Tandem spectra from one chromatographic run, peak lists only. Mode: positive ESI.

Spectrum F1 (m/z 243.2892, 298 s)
125.0844 7
129.0501 7
155.0215 5
165.1147 5
168.0342 54
172.0503 77
173.1636 5
177.0844 27
183.0528 4
184.9931 15
186.0612 100
190.0463 17
195.1471 6
199.7842 9
200.0546 26
208.1154 7
214.0208 4
216.0819 68
216.9908 9
218.1152 5
220.8653 5
223.0363 87

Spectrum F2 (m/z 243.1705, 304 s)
168.0355 100
169.0473 9
170.0216 2
172.0393 5
177.1297 2
179.1660 2
182.9302 2
185.1834 2
186.0383 69
186.9267 3
197.1137 3
199.9646 4
200.8906 2
206.0965 5
207.0467 2
207.8978 4
212.9642 4
216.0266 3
223.0280 11
223.1649 2
224.0103 3
225.0910 2

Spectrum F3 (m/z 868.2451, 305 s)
396.2720 1
412.2538 2
414.3444 2
704.3369 3
705.2563 1
720.4030 5
721.3980 5
722.4163 6
723.3359 2
848.5267 6
849.5097 2
850.4781 100
851.4509 49
852.4655 5
866.4533 17

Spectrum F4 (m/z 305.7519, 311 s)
163.1663 3
165.1180 3
178.1304 3
180.9087 3
201.1355 3
207.0684 3
226.8344 2
240.8037 3
241.0393 8
265.9598 4
270.2588 2
273.0842 2
274.9424 100
275.9866 19
276.9520 10
277.9793 3
280.8107 3
281.8345 4
286.1037 6
287.0245 14
288.0891 5
289.0670 8

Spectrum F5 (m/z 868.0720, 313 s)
394.3629 4
396.3199 6
412.3279 14
413.3273 3
414.3549 32
415.3779 6
576.3268 5
704.3792 7
705.4216 6
720.4144 41
721.4738 22
722.4025 100
723.3552 42
724.3861 3
818.7606 4
848.4539 6
850.4561 30
851.4041 14
862.4278 12
863.3561 4
864.4030 4
866.4492 75

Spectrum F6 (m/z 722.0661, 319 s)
380.2075 3
382.2272 3
394.2841 5
395.2511 3
396.2560 10
397.3676 3
412.2817 25
413.3130 12
414.3046 50
415.3253 13
422.0580 2
452.2147 3
563.3787 2
574.3026 53
575.2880 25
576.3271 96
577.3328 29
578.3116 5
702.4132 3
704.3657 27
705.3876 11
720.3644 100

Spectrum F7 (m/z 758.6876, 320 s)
344.1037 17
345.1116 8
588.2281 100
589.1694 22
593.5842 4
607.4906 6
627.0849 4
638.9283 5
644.1738 6
671.0080 4
704.7740 4
710.8610 12
711.6798 6
712.0074 5
721.6705 5
723.0293 8
738.5815 5
738.8513 6
739.8829 7
740.1744 6
740.6489 4
756.3752 8

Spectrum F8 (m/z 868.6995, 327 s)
396.2963 2
398.2622 1
414.3406 24
415.3236 7
416.4077 1
576.3840 5
577.2992 2
720.3957 3
721.4651 2
722.4012 100
723.3661 42
724.3969 11
850.4128 3
866.4768 10

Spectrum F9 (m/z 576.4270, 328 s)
164.9912 4
262.9510 3
326.1211 3
382.2671 6
396.1356 4
396.3338 4
397.3008 4
398.3601 11
400.2887 4
413.3736 5
414.3027 100
415.2829 26
416.2964 5
424.7092 4
429.7734 3
512.8968 6
517.0476 3
529.9558 5
557.8116 3
558.2773 8
559.3354 3
560.2354 3

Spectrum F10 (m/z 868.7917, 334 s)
378.3506 9
380.3339 3
394.3399 3
396.2891 4
397.3527 2
398.3695 8
412.3616 5
414.3144 20
415.3840 3
576.2346 1
576.4242 2
577.3749 2
704.4240 3
720.4386 5
721.4127 3
722.4077 79
723.4297 31
724.3613 11
850.4689 100
851.4730 45
852.4416 12
866.4552 19

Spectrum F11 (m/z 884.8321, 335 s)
368.2322 5
382.3193 10
384.3517 8
396.3332 18
397.3406 11
412.2217 10
414.3328 19
704.4206 30
705.3019 5
722.3229 17
723.3937 6
738.3632 28
739.4518 14
740.3935 8
852.4358 18
853.4304 9
865.4643 7
866.4583 100
866.7818 6
867.4431 58
868.5154 11
882.5209 25

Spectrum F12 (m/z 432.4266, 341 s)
126.1608 18
166.1272 15
183.1462 16
193.0229 13
195.2353 28
196.2415 15
209.1925 21
223.1448 22
251.1609 100
252.1876 31
253.0539 15
254.0515 13
269.1079 38
296.2621 14
324.1468 12
395.0803 18
412.3603 19
413.2528 30
414.3271 56
415.2356 57
415.9768 14
430.3082 60

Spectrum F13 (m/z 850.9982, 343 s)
364.3128 29
365.2257 11
366.2664 2
378.3217 7
379.3327 17
380.3345 17
381.3156 5
396.3057 30
397.3084 5
398.3272 3
558.4032 1
672.3349 2
673.3787 1
704.3984 100
704.7377 2
705.3813 51
706.3639 30
707.4262 4
802.7131 2
835.4081 2
837.3346 3
848.4486 2

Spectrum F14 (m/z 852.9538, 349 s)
380.3705 2
381.3215 1
398.3448 20
399.3148 4
560.3518 2
706.4146 100
707.3795 41
708.4157 7
709.3584 1

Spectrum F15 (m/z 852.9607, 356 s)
380.3500 3
398.3259 20
399.3439 10
560.3267 2
561.3478 1
706.4041 100
707.3647 44
708.3898 13

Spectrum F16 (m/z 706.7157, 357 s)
366.3028 2
367.2789 2
380.3077 7
381.3333 2
398.3255 53
399.3282 12
400.3503 3
558.3698 1
560.3280 100
561.3284 37
562.2930 5
690.3184 1
704.3725 4

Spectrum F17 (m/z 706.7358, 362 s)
366.3663 2
367.3256 2
380.3424 8
381.2676 3
398.3308 55
399.3223 13
400.3316 2
560.3610 100
561.3466 34
562.3572 5
674.3531 1
688.3899 2
697.8344 2
704.3719 1
704.5644 1

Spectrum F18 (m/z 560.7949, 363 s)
281.7405 2
322.1470 3
335.0530 2
366.2689 5
367.3057 5
380.2946 12
381.1859 4
382.3584 2
397.2718 2
398.3190 100
399.3064 32
400.3880 3
449.7972 3
502.0949 2
515.0843 2
518.0976 2
541.1414 4
542.3030 6
542.9050 2
543.2889 3
544.1342 4
545.0707 2

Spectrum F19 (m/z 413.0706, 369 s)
163.1571 9
165.0269 6
178.0894 6
180.1157 6
190.0232 8
197.0084 7
204.2149 10
269.1504 7
350.0314 8
367.1480 8
376.0558 12
377.1565 16
381.9609 11
382.3087 17
384.3195 7
393.2488 24
394.3260 37
395.1680 36
395.3395 7
396.2763 100
396.7915 6
397.2217 22

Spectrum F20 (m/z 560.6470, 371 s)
380.2846 18
381.2771 7
384.2906 10
398.3218 100
399.3174 32
400.3282 9
487.7012 5
513.8939 5
514.9081 7
515.2617 5
515.9658 9
517.8005 6
524.2273 9
540.7986 12
541.2013 11
541.5811 6
542.1361 16
542.7128 7
543.1450 16
543.8339 6
544.0876 7
544.4425 5

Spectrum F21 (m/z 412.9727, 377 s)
173.1940 20
179.0976 21
183.0532 19
189.0048 17
267.1279 50
274.1790 17
303.1581 16
313.1095 17
353.2835 35
354.0432 21
377.1908 42
379.0968 22
382.2285 26
383.1992 16
393.0399 36
393.3117 22
394.0752 54
394.3435 31
395.0458 36
395.2895 49
396.2512 100
397.3312 78

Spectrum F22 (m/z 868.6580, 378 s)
396.2925 8
398.3832 31
399.2965 10
414.3329 13
706.4069 73
707.3849 28
720.3584 32
721.3622 9
722.4197 99
723.3717 42
724.4216 14
783.1217 9
820.4211 7
822.5189 9
836.4252 68
837.4566 25
838.3836 8
850.4440 65
850.6615 10
851.4959 39
852.4298 11
866.5045 100

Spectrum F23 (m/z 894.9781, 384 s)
341.2424 1
366.3386 2
380.3255 4
381.3701 1
398.3535 2
602.3284 3
672.3999 4
748.4407 100
749.4202 43
750.4483 13
834.4042 8
835.4725 3
892.5276 2

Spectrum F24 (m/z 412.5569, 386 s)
163.1342 18
173.0457 31
191.0211 30
238.9773 22
269.2349 34
272.1788 17
289.1660 28
296.1292 25
301.1288 17
307.0830 34
332.9655 23
341.1629 36
364.2262 31
366.1017 18
373.0843 20
384.2386 45
393.2728 92
394.2354 55
395.2086 100
396.2595 48
397.3167 28
407.7401 29

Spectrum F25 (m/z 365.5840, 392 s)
227.0113 62
228.0192 10
228.9617 21
252.9598 19
253.8437 6
254.9509 5
260.9817 6
262.9799 7
276.9665 19
279.0289 17
302.9915 13
304.9759 31
307.0100 11
319.0628 8
321.0093 82
321.9513 10
323.0010 25
329.0037 12
331.0117 8
347.0024 100
348.0341 15
349.0132 19

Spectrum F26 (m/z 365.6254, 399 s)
138.9688 6
225.0195 5
227.0082 69
228.0351 6
250.9570 5
252.9276 17
261.0027 6
276.9452 23
279.0083 11
303.0068 20
304.0265 5
304.9866 22
319.1530 10
320.0223 6
321.0024 51
322.0065 6
323.0023 10
329.0671 11
346.1884 17
347.0470 100
348.0471 20
349.0528 9

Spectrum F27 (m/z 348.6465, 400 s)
215.2579 6
224.9989 5
226.9868 6
237.1053 6
238.9513 6
250.9664 9
260.9705 16
262.9926 10
266.9547 10
276.9886 10
285.0605 6
301.0283 15
303.0783 16
305.0009 20
311.0947 9
311.3802 5
312.0302 5
318.9934 25
329.0053 100
330.0043 24
331.0464 59
331.2397 14

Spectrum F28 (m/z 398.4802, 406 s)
128.0957 15
129.1144 18
142.1103 31
145.1395 25
147.1158 23
157.0636 51
158.9968 21
175.0908 21
185.1291 16
197.1478 22
198.0879 15
204.1106 15
211.1897 31
251.1724 18
253.1776 100
254.1566 20
327.2413 95
380.3312 29
381.2328 17
382.3105 57
383.3248 47
396.3253 88

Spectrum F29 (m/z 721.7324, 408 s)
251.1664 38
279.2210 17
375.3373 30
377.3095 32
395.2617 46
397.1084 23
413.2898 40
415.2977 23
542.1039 19
575.2877 30
576.3755 27
599.3823 17
674.5656 17
675.7728 28
684.3884 18
689.1896 17
701.3682 29
701.8173 33
702.1706 41
703.3648 100
704.3079 87
705.1839 36

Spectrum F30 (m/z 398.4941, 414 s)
126.0953 11
147.1246 9
159.1413 20
165.0965 12
171.0988 15
173.0699 13
197.0701 15
253.0966 12
255.0939 12
269.2976 17
327.3730 17
332.8974 10
371.9592 10
379.2731 29
380.0250 12
380.3363 12
381.1985 32
381.8968 9
382.2154 47
383.2964 16
384.3371 11
396.2673 100

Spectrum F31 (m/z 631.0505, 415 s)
200.9838 4
203.0268 70
204.0263 8
449.2765 100
450.2880 35
451.3057 23
452.2885 5
557.0090 4
559.0229 3
575.0243 6
577.1073 3
583.9233 3
585.9097 3
593.0255 15
594.0682 8
595.0037 9
610.6534 3
610.9872 19
612.0670 9
612.9561 7
613.1588 7
614.0760 5

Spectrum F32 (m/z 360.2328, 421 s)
109.0842 3
126.0827 5
144.0725 36
202.1441 2
216.1698 3
217.1713 2
264.1402 7
282.1670 21
283.2245 3
294.1661 46
295.1449 4
297.1122 3
299.2009 2
316.3655 2
324.0506 4
324.3115 4
325.1200 3
340.2610 5
341.2480 11
342.1695 100
343.2061 10
344.9913 2

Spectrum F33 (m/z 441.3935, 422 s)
189.1490 4
209.0874 5
213.1745 4
249.1584 4
261.2616 5
265.0306 4
279.1472 6
281.1065 4
318.1440 4
327.2081 5
371.1434 4
387.2432 7
394.2419 6
395.1981 5
404.2490 4
405.2343 24
406.2280 6
412.2671 4
422.2906 18
423.2670 100
424.3327 27
425.2396 8

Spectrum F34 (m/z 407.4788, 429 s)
255.2224 8
263.1138 8
265.1369 7
267.1235 6
281.1151 17
282.0853 7
283.1302 16
291.1707 7
295.1711 7
309.1792 6
319.1274 13
323.2324 10
325.1836 7
337.1724 33
338.1463 7
349.2568 12
361.2979 8
371.2904 14
379.2806 17
388.2614 10
389.2249 100
390.2185 41

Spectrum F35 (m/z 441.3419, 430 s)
227.2018 9
255.1362 9
283.1375 9
297.1437 9
299.1461 10
309.1897 11
317.1057 15
323.1924 9
325.2252 8
335.1605 10
341.2682 13
371.1957 10
377.2720 9
387.2567 11
403.3027 12
405.2759 46
406.2636 14
421.2298 54
422.2600 37
423.2574 100
424.2711 50
425.1955 17

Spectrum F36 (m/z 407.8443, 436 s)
251.1491 13
265.1363 12
267.0980 15
269.2193 12
281.1173 14
283.1494 19
295.2095 13
319.1718 14
321.2597 15
323.1404 12
336.1031 12
337.1165 37
339.2228 11
349.2685 12
371.2465 15
373.2606 17
379.3075 15
381.2568 16
388.2650 18
389.2447 100
390.2460 26
391.2482 50

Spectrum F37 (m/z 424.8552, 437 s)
227.1244 8
241.0327 7
281.1345 11
305.1180 7
307.2006 10
309.2021 7
317.1320 9
323.1720 10
325.1500 7
335.2189 12
337.1739 7
353.2043 10
363.2611 7
377.2807 8
379.2760 13
387.2069 17
389.2611 31
390.2858 6
405.2425 91
406.2129 32
407.2558 100
408.1970 14

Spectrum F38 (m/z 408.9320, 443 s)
215.2207 3
265.2187 3
267.1687 4
277.2323 5
281.1394 3
283.1729 6
293.2104 4
295.2328 28
307.2264 3
309.2032 5
311.2219 3
319.1832 3
321.2048 3
337.1362 5
339.2764 4
349.2032 5
365.2349 5
373.2787 11
389.2552 23
390.2316 11
391.2485 100
392.3068 18

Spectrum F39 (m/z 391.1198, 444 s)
177.1680 7
183.1612 11
197.1512 13
211.1609 15
213.1363 6
223.1237 7
225.0582 6
227.1588 15
247.1157 7
249.1480 12
261.1747 6
265.1387 22
267.2001 6
277.1779 12
289.1678 10
303.2379 15
307.2070 9
321.1877 19
371.2521 12
372.2199 34
373.1786 100
374.1832 19

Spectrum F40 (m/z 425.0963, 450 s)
209.0837 7
229.1145 8
231.0931 7
249.2182 7
267.1579 6
283.1178 10
285.1704 6
299.1501 7
309.1705 8
335.2567 8
337.1614 36
338.1515 7
353.1606 7
377.2174 8
379.2180 14
387.2665 10
389.1901 21
397.2922 8
405.2624 73
406.2615 26
407.2290 100
408.2682 27

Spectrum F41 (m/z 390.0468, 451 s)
158.1337 2
202.0463 17
209.1022 2
211.1507 2
215.0933 3
225.1148 3
227.1364 3
263.1299 2
265.1586 3
267.1685 2
279.2121 2
301.1630 3
303.1828 4
319.2003 13
320.1519 3
321.1954 2
354.7631 5
355.1429 26
370.2517 4
371.2652 10
372.1387 100
373.2101 25

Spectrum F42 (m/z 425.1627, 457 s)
199.1549 7
231.1131 7
267.1580 9
283.1178 7
295.3160 8
299.2265 7
309.1685 8
319.1864 8
323.1477 7
337.1530 11
353.1716 11
377.1970 8
379.2669 7
387.2317 9
389.2332 27
390.2250 8
395.2445 10
397.2872 7
405.2302 64
406.2798 28
407.2748 100
408.2073 28

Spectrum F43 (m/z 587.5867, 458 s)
171.1410 3
195.1240 3
211.0399 3
225.1698 3
228.1523 9
247.1628 4
265.1517 6
337.1410 4
389.2379 17
390.3000 4
406.3127 5
407.2756 100
408.2576 25
409.1857 5
425.3151 9
469.0837 3
516.8978 3
540.5247 3
541.0245 4
554.3950 3
568.2393 5
571.1869 3

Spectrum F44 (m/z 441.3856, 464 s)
227.1274 7
283.0970 11
285.1110 6
299.2070 7
301.0984 6
311.1348 6
313.2448 9
321.1719 6
325.1741 9
335.2154 8
341.2162 6
377.2572 8
393.1185 6
395.2307 13
405.2328 30
406.2138 6
407.2903 8
421.2631 23
422.3054 19
423.2802 100
424.2879 28
425.2274 14

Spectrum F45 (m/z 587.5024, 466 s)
263.0907 17
265.1997 16
283.0806 14
389.2727 19
406.2549 14
407.2678 100
408.2430 28
415.9708 21
425.3116 45
467.4220 13
502.2638 15
527.1770 18
540.1175 24
540.9235 16
541.7665 21
543.0908 19
568.0200 32
568.3235 28
569.1696 65
570.0442 22
570.3318 24
571.2163 19

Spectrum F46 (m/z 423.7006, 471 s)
275.2275 9
277.1612 13
281.1134 8
283.2283 10
299.1691 17
307.2141 8
317.1575 9
321.1758 10
325.2144 13
327.1303 35
335.1655 14
341.1686 36
353.1699 100
354.1790 20
363.2349 8
365.2344 14
367.2196 8
377.2429 8
381.2704 9
405.2269 76
406.2126 22
407.2265 34

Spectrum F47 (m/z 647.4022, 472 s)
202.9856 8
282.9965 8
435.1777 5
443.2739 5
465.1929 7
467.1867 6
485.2848 100
486.2875 28
491.2565 12
521.0388 4
527.2655 24
528.2554 10
568.7417 3
586.4294 5
587.2747 4
601.3243 4
609.1863 5
627.2598 7
628.1964 4
629.2516 44
630.2411 19
645.1033 4

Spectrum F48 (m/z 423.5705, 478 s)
165.1690 12
239.1189 8
251.1436 10
261.1419 15
277.1745 8
279.1523 9
281.1815 8
289.1593 10
309.1579 9
317.1724 8
323.2266 10
325.1693 10
335.1696 10
353.1788 25
377.2437 12
387.2557 24
388.1668 9
404.0588 8
404.2698 12
405.2379 100
406.2312 30
407.2637 30

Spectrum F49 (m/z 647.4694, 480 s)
390.9658 21
443.1437 20
466.1141 33
467.3377 21
478.1573 20
483.3806 49
485.2476 100
486.2898 43
527.3320 80
528.0637 21
554.6191 19
600.6635 20
610.0948 46
611.2488 37
612.1450 33
619.2833 22
627.2138 23
627.8976 30
628.1425 69
629.2468 74
630.2029 92
631.3023 44

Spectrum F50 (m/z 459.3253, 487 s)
259.0931 4
297.1451 5
299.1088 4
307.1272 4
315.1295 6
325.2361 5
371.2286 4
381.2461 3
395.3106 8
405.2670 17
411.2453 4
415.1934 5
421.2106 11
422.2798 10
423.2461 43
424.2849 13
425.3244 4
439.2271 20
440.2450 22
441.2351 100
442.2628 26
443.2385 7

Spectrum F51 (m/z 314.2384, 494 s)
161.0360 2
169.0816 2
183.1464 2
187.1104 6
197.0520 3
199.1282 3
215.0576 4
225.1166 3
229.1572 4
243.1388 12
249.0846 2
253.1412 3
254.2690 100
255.1764 3
267.1445 3
268.8655 2
285.1561 10
294.1863 8
295.1974 6
296.2272 5
297.1156 2
303.0532 3

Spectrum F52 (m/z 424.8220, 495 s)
165.1411 18
215.1366 8
225.0902 6
241.0847 7
243.0671 19
251.1109 8
261.1336 24
283.1978 6
295.1446 8
311.1703 8
319.1639 7
323.1523 20
325.1689 30
353.1996 14
365.2252 10
379.2684 6
389.2894 27
390.2682 8
405.2361 51
406.3034 16
407.2630 100
408.2072 13

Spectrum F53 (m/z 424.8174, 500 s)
165.1636 17
195.1276 6
243.0779 6
259.1110 7
261.1301 19
263.1977 8
265.1647 15
281.1758 6
283.1527 6
323.2051 8
325.1944 16
337.1434 7
353.1125 7
371.2533 8
379.3248 8
387.2793 8
389.2566 25
395.2774 7
405.2672 40
406.2615 16
407.2292 100
408.2188 17

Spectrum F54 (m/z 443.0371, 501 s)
165.1211 10
231.1245 9
259.0998 23
277.0995 9
282.1761 5
299.0875 6
301.1409 5
315.1666 6
379.2567 5
387.2144 6
389.2458 8
397.2332 7
405.2650 13
406.2767 16
407.2785 32
408.2674 7
413.2399 6
415.2068 8
423.2439 100
424.2409 57
425.2592 69
426.2292 26

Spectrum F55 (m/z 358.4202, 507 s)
187.1026 3
194.0921 3
205.0939 7
206.1462 8
222.1863 4
244.1599 6
246.1456 5
248.1633 4
253.1792 9
270.1743 6
279.0979 3
288.1994 4
298.1855 15
299.1232 4
302.1641 4
316.1783 9
322.0935 4
323.1583 4
330.2301 58
331.2012 14
340.1883 100
341.1959 26

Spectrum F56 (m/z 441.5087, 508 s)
209.1397 6
227.1504 10
291.1848 6
293.2047 10
299.1188 8
301.0616 8
307.1725 7
311.1794 7
317.1516 8
353.1125 8
369.2009 7
372.0613 8
387.2603 15
396.2213 9
399.3018 7
405.2124 35
406.2688 12
407.2409 9
422.2511 24
423.2509 100
424.2424 34
425.2207 25

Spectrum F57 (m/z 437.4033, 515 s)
197.0786 2
201.0806 2
229.1265 2
244.0961 3
259.0386 5
262.1159 3
279.9906 2
303.0468 100
304.0897 8
349.1144 2
358.7144 2
377.1829 10
391.9281 3
401.1328 2
401.3593 4
407.1241 8
417.3000 2
418.1390 18
419.2830 20
420.2209 5
421.0295 2
421.3123 6

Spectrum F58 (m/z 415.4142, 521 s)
115.0808 2
119.1226 100
120.0452 10
127.0344 5
128.0076 2
133.0618 11
145.1113 3
151.0640 6
215.1122 2
217.0574 2
247.0680 7
259.1224 4
277.1335 8
279.0933 6
280.0992 4
295.0431 32
296.0308 2
357.1785 2
360.0105 3
395.2306 3
397.1539 15
398.2255 5

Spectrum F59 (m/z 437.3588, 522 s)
161.0874 34
243.0531 15
251.1106 21
259.0344 10
277.1592 10
297.1772 19
299.2184 11
303.0919 100
304.0779 46
321.1592 11
332.2166 12
378.1526 11
379.4246 10
391.0061 12
400.3178 11
401.2027 14
407.2271 10
417.2795 17
419.1930 89
420.2908 27
421.2548 29
427.3100 12

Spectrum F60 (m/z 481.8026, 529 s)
203.1018 6
213.2375 6
283.1404 6
352.2205 7
355.1374 6
381.2602 6
417.2057 9
433.1935 6
435.2729 8
437.3055 7
444.2444 6
445.1783 9
446.2866 7
447.2195 9
451.2623 8
455.2234 6
461.3548 6
462.2405 24
463.2394 100
464.2666 39
465.2659 84
466.3083 8

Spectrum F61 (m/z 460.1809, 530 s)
261.1434 6
274.9079 12
299.2509 7
309.1613 9
335.1707 8
337.1877 6
343.1735 5
397.2385 11
398.2272 6
405.2426 21
407.1983 12
413.2779 9
415.1862 63
416.1892 10
422.2282 15
423.2469 69
424.2834 16
425.2387 23
440.2997 43
441.2360 100
442.1925 37
443.2928 52

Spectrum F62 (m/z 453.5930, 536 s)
171.0959 3
187.1070 85
188.1245 18
197.0577 8
199.1226 6
212.1068 32
213.1487 12
214.1642 3
225.1642 9
226.1549 22
227.1384 17
228.1254 5
241.1779 4
283.1793 7
297.2496 7
337.1861 4
343.0975 3
355.2414 100
356.2210 22
368.1540 3
435.2845 9
436.2631 5

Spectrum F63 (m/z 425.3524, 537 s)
147.1081 8
215.2048 5
227.1384 5
235.0896 5
237.0929 5
243.1218 4
281.1107 7
283.1111 9
299.1412 5
301.1682 5
323.1812 4
337.2361 7
341.1478 5
355.1748 6
361.3069 7
379.2528 29
380.2884 10
389.2507 23
390.2633 7
406.2690 5
407.2692 100
408.2804 25

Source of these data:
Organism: Fungi
Acquired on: amaZon X
Preparation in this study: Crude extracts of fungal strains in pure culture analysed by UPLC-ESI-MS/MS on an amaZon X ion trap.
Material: crude extract of pure fungal culture
Setting: root endosphere isolate
Method: UPLC-ESI-MS/MS, amaZon X
Project: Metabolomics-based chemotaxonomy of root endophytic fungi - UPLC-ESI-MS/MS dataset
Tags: Endophytes, Fungi
